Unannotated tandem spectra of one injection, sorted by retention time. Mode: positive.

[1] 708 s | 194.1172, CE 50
49.8954  56
58.0652  152
107.0492  165
135.0440  999
194.1173  435

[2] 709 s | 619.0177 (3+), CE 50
480.4142  830
743.0971  917
819.5825  999

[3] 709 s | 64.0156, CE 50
40.6420  919
41.0033  751
41.0065  765
41.2562  926
43.1843  897
43.4034  813
43.4364  837
43.6421  853
43.9746  762
44.4062  826
45.6746  887
45.9217  803
45.9913  878
46.1686  840
46.4664  841
47.2726  999
48.5955  829
50.1589  802
51.0290  849
54.3700  820
55.4835  858
57.2438  959

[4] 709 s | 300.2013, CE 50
62.1989  761
62.3920  781
66.2501  707
94.3904  636
98.6654  754
112.4695  999
269.9811  755

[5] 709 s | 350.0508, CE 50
97.0287  144
98.0320  123
137.0457  999
138.0500  934

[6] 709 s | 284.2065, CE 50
51.1212  861
64.3879  999
164.1096  828
166.7139  950
169.3275  944
202.8061  871

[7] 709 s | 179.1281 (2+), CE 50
56.0495  43
57.0335  25
57.0698  23
58.0650  110
59.0493  26
59.0728  99
60.0807  103
67.0541  238
70.0650  427
84.0807  999
85.0646  152
85.0842  21
92.0782  201
95.0492  38
96.0807  116
97.0762  27
97.0885  63
114.0551  28
124.0757  103
125.0835  28
141.1022  53
142.0861  68
147.6125  222
148.1141  21
152.0706  287
169.0970  100
179.1284  324
183.1492  144
210.1600  28
228.1703  390
229.1538  251
254.1862  39
281.1476  20
340.2233  129

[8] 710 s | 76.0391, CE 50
58.0653  617
65.3556  540
76.0393  999

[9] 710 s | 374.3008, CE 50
50.1216  949
132.0195  993
264.9152  999

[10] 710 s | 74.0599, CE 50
46.0651  999
74.0602  72

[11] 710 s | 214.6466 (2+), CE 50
54.7667  103
56.3359  88
65.3297  118
67.0543  299
67.4444  91
70.0652  500
84.0807  999
90.0550  295
92.0782  299
110.0967  97
147.6125  244
152.0711  270
163.2300  107
183.1499  174
191.6449  135
206.1348  153
212.3792  103
214.6472  276
228.1707  419
294.2172  411
357.2505  202

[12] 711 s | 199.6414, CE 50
47.6875  301
73.4881  327
74.0964  999
100.0758  351
102.6225  378

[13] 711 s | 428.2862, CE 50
62.0821  140
70.0651  999
84.0807  288
272.9699  260
428.2874  608

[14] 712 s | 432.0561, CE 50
81.0335  999
82.9090  162
100.9066  160
355.3439  177

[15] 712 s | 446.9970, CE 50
110.0065  372
224.1579  343
291.9408  999
338.3009  399

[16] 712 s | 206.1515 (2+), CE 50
55.0543  7
55.3296  7
58.0651  240
59.0683  7
59.0731  11
60.0807  77
67.0541  9
70.0651  120
72.0804  8
84.0807  271
84.9192  7
98.0787  8
98.0963  12
99.8284  7
123.4828  6
126.0909  9
128.1071  19
138.0912  27
139.5245  7
143.1543  15
144.1021  9
144.1385  15
163.4978  7
171.1491  8
181.1331  7
183.1491  25
184.1570  64
184.6596  7
189.1595  8
195.1489  13
197.1460  8
206.1519  999
240.1695  11
241.1550  86
242.1595  8

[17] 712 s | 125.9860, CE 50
43.1801  307
49.4701  281
49.7207  314
57.6172  311
64.1345  293
84.9598  402
108.0448  999

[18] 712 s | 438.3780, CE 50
63.2944  892
92.0584  885
108.0598  999
174.4297  922

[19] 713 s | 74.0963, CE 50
46.0650  111
74.0963  999

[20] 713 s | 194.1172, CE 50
58.0652  269
107.0493  275
135.0439  999
161.8398  63
194.1177  544

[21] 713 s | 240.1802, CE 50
83.2436  887
116.3841  999
226.1748  979
229.3682  993

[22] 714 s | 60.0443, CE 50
42.0337  16
43.0178  333
60.0443  999

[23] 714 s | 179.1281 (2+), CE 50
56.0496  63
57.0336  24
57.0701  26
58.0651  81
59.0493  31
59.0730  87
60.0808  92
67.0541  265
68.0495  23
70.0651  443
75.6911  25
84.0806  999
85.0647  152
92.0782  275
92.5799  29
95.0491  61
96.0807  101
97.0887  71
124.0759  76
125.0826  23
130.0863  28
141.1025  61
142.0865  67
147.6123  209
152.0705  324
169.0962  93
170.1236  45
179.1287  323
183.1487  182
210.1604  26
228.1703  380
229.1535  262
237.3139  24
254.1866  37
298.0736  23
340.2222  123

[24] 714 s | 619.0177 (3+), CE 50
159.4405  803
255.1959  954
1131.0435  985
1773.6033  999

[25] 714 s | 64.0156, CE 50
46.8532  999

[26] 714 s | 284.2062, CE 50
88.8795  886
148.9956  848
161.1592  999
262.2391  972

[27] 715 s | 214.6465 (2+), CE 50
50.1026  256
52.0055  209
67.0540  272
70.0651  532
84.0809  999
110.0967  258
120.3783  244
136.8493  199
152.0709  442
294.2181  372
323.2854  221
424.9437  230

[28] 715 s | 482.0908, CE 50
84.4846  632
137.0463  999
449.2208  709

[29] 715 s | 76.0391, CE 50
64.8141  577
76.0392  999

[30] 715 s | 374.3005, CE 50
88.9831  855
100.6275  999
102.4587  913
117.7140  948
224.7261  987
346.2227  904
350.3943  820

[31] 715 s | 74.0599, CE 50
46.0651  999
74.0601  68

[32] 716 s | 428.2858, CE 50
70.0653  917
255.4252  721
272.9679  876
428.2877  999

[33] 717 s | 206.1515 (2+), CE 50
51.5982  11
58.0651  287
59.0727  17
60.0806  70
67.0543  17
70.0650  139
84.0807  279
94.0620  10
107.2126  11
126.1841  12
128.1072  30
130.0862  12
137.3771  11
138.0913  34
141.3277  12
144.1385  14
181.1341  14
183.1492  26
184.1566  40
206.1518  999
241.1549  101

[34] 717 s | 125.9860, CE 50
47.5153  458
69.5939  525
81.2075  579
81.7321  452
84.9593  587
89.2764  533
108.0446  999

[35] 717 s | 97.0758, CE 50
67.6758  117
97.0760  999

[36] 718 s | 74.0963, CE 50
46.0651  96
74.0964  999

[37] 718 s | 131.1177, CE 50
88.0757  203
131.1176  999

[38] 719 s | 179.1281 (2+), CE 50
58.0652  113
59.0729  100
60.0807  123
67.0542  312
70.0650  379
76.8760  73
83.4573  72
84.0808  999
85.0650  114
92.0782  367
94.7012  87
110.0960  89
124.0758  138
142.0868  103
147.6124  174
152.0706  308
169.0978  96
179.1286  448
183.1491  127
184.3771  77
221.6865  90
228.1716  286
229.1550  238
340.2228  169

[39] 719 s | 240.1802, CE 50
50.6929  850
69.0831  931
72.3692  742
75.3124  988
79.7835  809
100.0085  887
119.2500  912
122.5895  999

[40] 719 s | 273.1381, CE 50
52.8008  792
69.9255  760
80.4247  701
92.3630  759
180.0815  953
273.1382  999

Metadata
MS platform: Thermo Orbitrap Exploris 240
Run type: pooled QC
Run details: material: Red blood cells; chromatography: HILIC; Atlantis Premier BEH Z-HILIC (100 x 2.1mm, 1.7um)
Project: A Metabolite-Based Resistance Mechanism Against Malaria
